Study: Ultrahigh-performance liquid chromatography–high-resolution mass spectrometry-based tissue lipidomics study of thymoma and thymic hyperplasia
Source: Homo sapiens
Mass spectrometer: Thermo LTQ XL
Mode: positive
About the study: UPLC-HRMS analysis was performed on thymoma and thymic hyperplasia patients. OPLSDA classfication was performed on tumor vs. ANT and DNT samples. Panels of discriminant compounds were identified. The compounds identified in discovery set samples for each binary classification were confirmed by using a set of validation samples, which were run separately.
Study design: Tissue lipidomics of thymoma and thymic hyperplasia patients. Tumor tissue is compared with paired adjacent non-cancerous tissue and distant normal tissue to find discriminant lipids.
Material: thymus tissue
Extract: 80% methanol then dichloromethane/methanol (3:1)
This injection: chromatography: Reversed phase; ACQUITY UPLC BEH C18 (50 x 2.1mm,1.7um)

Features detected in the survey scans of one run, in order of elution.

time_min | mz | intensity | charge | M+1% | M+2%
9.31 | 966.233 | 4.3e3 | - | - | -
9.31 | 907.944 | 4.2e3 | - | - | -
9.31 | 385.360 | 4.1e3 | - | - | -
9.31 | 429.367 | 3.7e3 | - | - | -
9.31 | 146.081 | 2.9e3 | - | - | -
9.31 | 241.561 | 2.9e3 | - | - | -
9.33 | 385.342 | 4.6e3 | - | - | -
9.33 | 428.392 | 3.8e3 | - | - | -
9.35 | 744.619 | 6.4e3 | - | - | -
9.35 | 747.598 | 5.6e3 | - | - | -
9.35 | 786.526 | 3.2e3 | - | - | -
9.36 | 198.162 | 1.2e4 | - | - | -
9.36 | 429.420 | 1.1e4 | - | - | -
9.36 | 906.939 | 8.7e3 | - | - | -
9.36 | 200.038 | 8.3e3 | - | - | -
9.36 | 429.436 | 7.9e3 | - | - | -
9.36 | 766.535 | 6.4e3 | - | - | -
9.36 | 714.231 | 5.1e3 | 1 | 51 | -
9.36 | 618.390 | 3.1e3 | - | - | -
9.36 | 393.291 | 3.1e3 | - | - | -
9.38 | 815.625 | 6.0e3 | - | - | -
9.38 | 687.217 | 4.7e3 | - | - | -
9.38 | 187.047 | 3.4e3 | - | - | -
9.38 | 782.567 | 3.3e3 | - | - | -
9.40 | 273.494 | 4.6e3 | - | - | -
9.40 | 190.106 | 3.4e3 | - | - | -
9.41 | 748.583 | 1.7e4 | 1 | 60 | -
9.41 | 745.611 | 7.8e3 | - | - | -
9.41 | 789.668 | 5.4e3 | - | - | -
9.41 | 603.502 | 3.6e3 | - | - | -
9.41 | 113.071 | 3.4e3 | - | - | -
9.43 | 384.330 | 7.1e3 | - | - | -
9.45 | 790.557 | 6.9e3 | - | - | -
9.45 | 429.444 | 6.4e3 | - | - | -
9.45 | 770.571 | 5.2e3 | - | - | -
9.45 | 966.249 | 3.4e3 | - | - | -
9.45 | 270.207 | 2.8e3 | - | - | -
9.46 | 338.333 | 7.1e3 | - | - | -
9.46 | 686.221 | 4.8e3 | - | - | -
9.46 | 172.153 | 4.5e3 | - | - | -
9.46 | 471.414 | 3.6e3 | - | - | -
9.46 | 384.375 | 3.2e3 | - | - | -
9.46 | 721.644 | 3.2e3 | - | - | -
9.48 | 778.574 | 1.3e4 | - | - | -
9.48 | 200.038 | 6.8e3 | - | - | -
9.48 | 611.188 | 4.3e3 | - | - | -
9.48 | 790.569 | 3.3e3 | - | - | -
9.48 | 384.383 | 3.0e3 | - | - | -
9.50 | 384.323 | 5.3e3 | - | - | -
9.50 | 634.638 | 4.2e3 | - | - | -
9.50 | 161.071 | 3.2e3 | - | - | -
9.51 | 786.640 | 4.7e3 | - | - | -
9.51 | 158.118 | 3.0e3 | - | - | -
9.51 | 453.387 | 3.0e3 | - | - | -
9.53 | 774.600 | 2.6e4 | 1 | 56 | -
9.55 | 384.337 | 1.4e4 | - | - | -
9.55 | 139.050 | 3.5e3 | - | - | -
9.55 | 791.559 | 3.2e3 | - | - | -
9.58 | 824.614 | 4.3e3 | - | - | -
9.58 | 307.055 | 3.1e3 | - | - | -
9.58 | 384.386 | 2.8e3 | - | - | -
9.60 | 338.332 | 7.5e3 | - | - | -
9.60 | 338.324 | 4.3e3 | - | - | -
9.60 | 800.615 | 3.4e3 | - | - | -
9.60 | 118.122 | 3.1e3 | - | - | -
9.62 | 429.396 | 1.0e4 | - | - | -
9.63 | 385.362 | 3.2e3 | - | - | -
9.63 | 686.569 | 3.1e3 | - | - | -
9.65 | 660.639 | 3.0e3 | - | - | -
9.65 | 787.627 | 3.0e3 | - | - | -
9.65 | 178.159 | 2.9e3 | - | - | -
9.68 | 791.563 | 3.7e3 | - | - | -
9.68 | 265.144 | 3.5e3 | - | - | -
9.68 | 334.112 | 3.1e3 | - | - | -
9.68 | 188.128 | 2.8e3 | - | - | -
9.70 | 466.497 | 1.2e4 | 1 | 32 | -
9.70 | 198.163 | 8.9e3 | - | - | -
9.70 | 746.625 | 4.3e3 | - | - | -
9.72 | 429.443 | 4.5e3 | - | - | -
9.74 | 722.595 | 5.6e3 | - | - | -
9.74 | 746.572 | 3.1e3 | - | - | -
9.75 | 688.203 | 5.1e3 | - | - | -
9.75 | 577.565 | 4.7e3 | - | - | -
9.75 | 550.627 | 3.4e3 | - | - | -
9.77 | 754.574 | 5.8e3 | - | - | -
9.77 | 265.196 | 3.9e3 | - | - | -
9.77 | 622.623 | 3.8e3 | 1 | 39 | -
9.77 | 778.587 | 2.8e3 | - | - | -
9.79 | 102.130 | 4.1e3 | - | - | -
9.79 | 218.061 | 3.8e3 | - | - | -
9.80 | 661.559 | 4.2e3 | - | - | -
9.82 | 822.635 | 5.8e3 | 1 | 59 | -
9.84 | 772.607 | 1.0e4 | - | - | -
9.84 | 338.335 | 6.4e3 | - | - | -
9.84 | 265.196 | 3.8e3 | - | - | -
9.84 | 755.575 | 3.1e3 | - | - | -
9.84 | 105.042 | 2.8e3 | - | - | -
9.84 | 618.401 | 2.8e3 | - | - | -
9.86 | 660.555 | 8.4e3 | - | - | -
9.86 | 584.524 | 7.1e3 | - | - | -
9.86 | 118.122 | 2.9e3 | - | - | -
9.87 | 596.596 | 9.8e3 | 1 | 44 | -
9.89 | 524.539 | 5.8e3 | 1 | 34 | -
9.91 | 773.637 | 4.4e3 | - | - | -
9.91 | 798.626 | 3.9e3 | - | - | -
9.91 | 384.375 | 3.8e3 | - | - | -
9.91 | 190.106 | 3.6e3 | - | - | -
9.91 | 688.210 | 3.0e3 | - | - | -
9.91 | 299.306 | 3.0e3 | - | - | -
9.93 | 794.568 | 1.4e4 | 1 | 50 | -
9.93 | 168.123 | 6.1e3 | - | - | -
9.93 | 746.569 | 4.1e3 | - | - | -
9.93 | 385.363 | 3.9e3 | - | - | -
9.93 | 129.102 | 3.0e3 | - | - | -
9.93 | 121.120 | 2.9e3 | - | - | -
9.93 | 429.367 | 2.8e3 | - | - | -
9.96 | 663.452 | 3.3e3 | - | - | -
9.96 | 430.398 | 2.8e3 | - | - | -
9.98 | 270.207 | 3.1e3 | - | - | -
10.01 | 200.037 | 6.4e3 | - | - | -
10.01 | 383.399 | 3.8e3 | - | - | -
10.01 | 966.247 | 3.7e3 | - | - | -
10.03 | 794.579 | 6.8e3 | - | - | -
10.03 | 687.202 | 5.9e3 | - | - | -
10.03 | 429.448 | 4.8e3 | - | - | -
10.03 | 676.527 | 3.9e3 | - | - | -
10.03 | 868.528 | 2.9e3 | - | - | -
10.05 | 401.373 | 6.8e3 | - | - | -
10.05 | 168.016 | 2.8e3 | - | - | -
10.06 | 770.569 | 2.3e4 | 1 | 52 | 13
10.06 | 200.036 | 6.2e3 | - | - | -
10.06 | 429.452 | 4.4e3 | - | - | -
10.06 | 790.671 | 2.9e3 | - | - | -
10.08 | 778.574 | 3.2e4 | 1 | 45 | 14
10.08 | 767.686 | 1.4e4 | - | - | -
10.08 | 429.392 | 1.1e4 | - | - | -
10.08 | 774.539 | 9.4e3 | - | - | -
10.08 | 848.650 | 4.2e3 | - | - | -
10.08 | 136.061 | 4.0e3 | - | - | -
10.08 | 430.420 | 3.6e3 | - | - | -
10.08 | 384.317 | 3.6e3 | - | - | -
10.08 | 836.510 | 3.2e3 | - | - | -
10.10 | 428.384 | 4.8e3 | - | - | -
10.10 | 428.392 | 3.4e3 | - | - | -
10.10 | 385.363 | 3.2e3 | - | - | -
10.11 | 550.555 | 3.4e4 | 1 | 32 | -
10.11 | 384.335 | 1.4e4 | - | - | -
10.11 | 752.601 | 3.2e3 | - | - | -
10.11 | 146.117 | 3.1e3 | - | - | -
10.13 | 800.614 | 7.5e3 | 1 | 49 | -
10.13 | 768.688 | 7.0e3 | 1 | 34 | -
10.13 | 138.091 | 4.3e3 | - | - | -
10.13 | 429.382 | 3.9e3 | - | - | -
10.13 | 445.399 | 2.9e3 | - | - | -
10.15 | 125.071 | 5.2e3 | - | - | -
10.15 | 794.618 | 3.8e3 | - | - | -
10.15 | 663.455 | 3.1e3 | - | - | -
10.15 | 384.381 | 3.1e3 | - | - | -
10.16 | 429.396 | 1.4e4 | - | - | -
10.16 | 200.041 | 6.6e3 | - | - | -
10.16 | 384.365 | 6.0e3 | - | - | -
10.16 | 752.584 | 5.1e3 | 1 | 66 | -
10.16 | 775.542 | 5.0e3 | - | - | -
10.16 | 595.612 | 4.7e3 | - | - | -
10.16 | 429.367 | 3.8e3 | - | - | -
10.16 | 174.055 | 3.6e3 | - | - | -
10.16 | 782.568 | 3.2e3 | - | - | -
10.16 | 334.112 | 3.1e3 | - | - | -
10.16 | 300.202 | 2.8e3 | - | - | -
10.18 | 198.166 | 9.5e3 | - | - | -
10.18 | 160.181 | 4.0e3 | - | - | -
10.18 | 151.097 | 3.0e3 | - | - | -
10.18 | 284.295 | 2.8e3 | - | - | -
10.18 | 355.368 | 2.8e3 | - | - | -
10.20 | 442.399 | 5.1e3 | - | - | -
10.20 | 265.196 | 4.2e3 | - | - | -
10.20 | 429.460 | 4.1e3 | - | - | -
10.20 | 338.323 | 3.9e3 | - | - | -
10.22 | 296.186 | 3.6e3 | - | - | -
10.22 | 161.107 | 3.0e3 | - | - | -
10.23 | 429.418 | 1.0e4 | 1 | 25 | -
10.23 | 429.468 | 4.1e3 | - | - | -
10.23 | 798.637 | 4.1e3 | - | - | -
10.25 | 102.129 | 1.0e4 | - | - | -
10.25 | 212.149 | 3.5e3 | - | - | -
10.28 | 200.034 | 5.4e3 | - | - | -
10.28 | 788.618 | 4.2e3 | - | - | -
10.28 | 429.379 | 3.8e3 | - | - | -
10.28 | 966.300 | 3.2e3 | - | - | -
10.30 | 385.359 | 4.3e3 | - | - | -
10.30 | 429.434 | 4.0e3 | - | - | -
10.30 | 102.130 | 3.8e3 | - | - | -
10.30 | 139.058 | 3.6e3 | - | - | -
10.32 | 385.363 | 3.1e3 | - | - | -
10.35 | 615.495 | 2.8e4 | - | - | -
10.35 | 631.469 | 1.9e4 | - | - | -
10.35 | 429.423 | 9.0e3 | - | - | -
10.35 | 610.521 | 3.3e3 | - | - | -
10.35 | 610.561 | 2.9e3 | - | - | -
10.39 | 622.622 | 3.5e3 | - | - | -
